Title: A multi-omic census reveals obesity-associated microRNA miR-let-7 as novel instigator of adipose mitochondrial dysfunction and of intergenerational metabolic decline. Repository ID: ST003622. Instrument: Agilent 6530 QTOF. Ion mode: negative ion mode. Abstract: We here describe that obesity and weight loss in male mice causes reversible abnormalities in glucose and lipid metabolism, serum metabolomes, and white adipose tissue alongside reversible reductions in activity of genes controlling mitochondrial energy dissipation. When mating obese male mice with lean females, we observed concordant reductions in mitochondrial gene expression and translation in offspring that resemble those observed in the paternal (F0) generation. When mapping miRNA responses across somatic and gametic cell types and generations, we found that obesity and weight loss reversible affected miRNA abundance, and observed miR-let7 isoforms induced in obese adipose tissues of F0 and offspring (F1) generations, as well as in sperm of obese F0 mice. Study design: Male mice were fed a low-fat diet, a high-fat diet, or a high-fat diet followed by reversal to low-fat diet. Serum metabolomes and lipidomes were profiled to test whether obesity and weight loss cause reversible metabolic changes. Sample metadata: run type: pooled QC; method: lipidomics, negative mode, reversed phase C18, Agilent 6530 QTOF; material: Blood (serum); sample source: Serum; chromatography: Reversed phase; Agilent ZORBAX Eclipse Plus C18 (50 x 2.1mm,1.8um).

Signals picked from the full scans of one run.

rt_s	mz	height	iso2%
531	220.998	8.8e2	-
531	197.052	9.7e2	-
531	219.003	8.8e2	-
531	159.078	9.6e2	-
532	376.100	1.1e3	-
532	579.393	8.9e2	-
532	353.204	8.3e2	-
532	101.004	1.3e3	-
532	113.072	1.4e3	-
532	465.306	1.3e3	-
533	138.020	9.2e2	-
533	613.003	1.1e3	-
533	59.102	9.5e2	-
533	421.154	9.4e2	-
534	130.944	9.9e2	-
534	489.279	8.6e2	-
534	223.140	1.4e3	-
534	223.180	1.0e3	-
534	485.007	9.3e2	-
535	454.117	9.8e2	-
535	291.202	9.4e2	-
535	694.667	8.7e2	-
535	1176.779	8.3e2	-
535	444.983	1.2e3	-
535	611.310	9.2e2	-
535	365.030	8.4e2	-
535	358.999	1.0e3	-
535	873.020	9.0e2	-
535	531.003	1.0e3	-
536	449.000	1.1e3	-
536	209.005	1.6e3	-
536	113.072	1.3e3	-
536	464.015	1.2e3	-
536	358.995	1.1e3	-
537	174.002	1.0e3	-
537	101.000	9.9e2	-
537	321.001	1.2e3	-
537	852.690	8.8e2	-
537	150.998	8.4e2	-
537	203.028	8.4e2	-
537	586.999	9.1e2	-
538	269.088	1.1e3	-
538	113.101	8.3e2	-
538	613.007	1.0e3	-
538	285.181	1.4e3	-
538	291.201	9.1e2	-
538	340.124	9.0e2	-
539	400.146	1.5e3	-
539	219.005	8.2e2	-
539	197.052	8.9e2	-
539	280.979	1.4e3	-
539	366.996	8.9e2	-
540	552.036	8.8e2	-
540	179.057	1.0e3	-
540	113.071	1.4e3	-
540	341.111	1.3e3	-
540	101.006	1.0e3	-
540	441.000	1.0e3	-
540	309.175	8.9e2	-
541	695.005	9.7e2	-
541	531.002	9.5e2	-
541	277.186	1.3e3	-
541	358.998	1.1e3	-
541	291.198	9.4e2	-
541	505.498	8.2e2	-
542	101.000	1.2e3	-
542	335.033	1.3e3	-
542	220.996	1.1e3	-
542	438.968	8.4e2	-
543	269.089	1.4e3	-
543	203.026	1.0e3	-
543	253.033	8.4e2	-
543	805.987	1.2e3	-
544	305.217	1.3e3	-
544	121.031	1.3e3	-
544	523.004	8.8e2	-
544	253.216	1.5e3	-
544	531.468	1.1e3	-
544	291.199	1.1e3	-
544	376.099	1.1e3	-
544	365.025	9.4e2	-
545	225.016	8.5e2	-
545	240.980	8.5e2	-
545	283.034	1.3e3	-
545	485.007	9.6e2	-
545	113.100	9.0e2	-
545	447.031	9.7e2	-
545	269.089	9.3e2	-
546	276.994	1.6e3	-
546	113.072	1.5e3	-
546	309.177	9.2e2	-
546	703.004	1.6e3	-
546	179.056	8.6e2	-
546	403.007	1.2e3	-
546	277.183	1.1e3	-
546	456.996	1.6e3	-
546	376.105	1.1e3	-
547	155.001	1.5e3	-
547	305.213	1.4e3	-
547	353.205	9.3e2	-
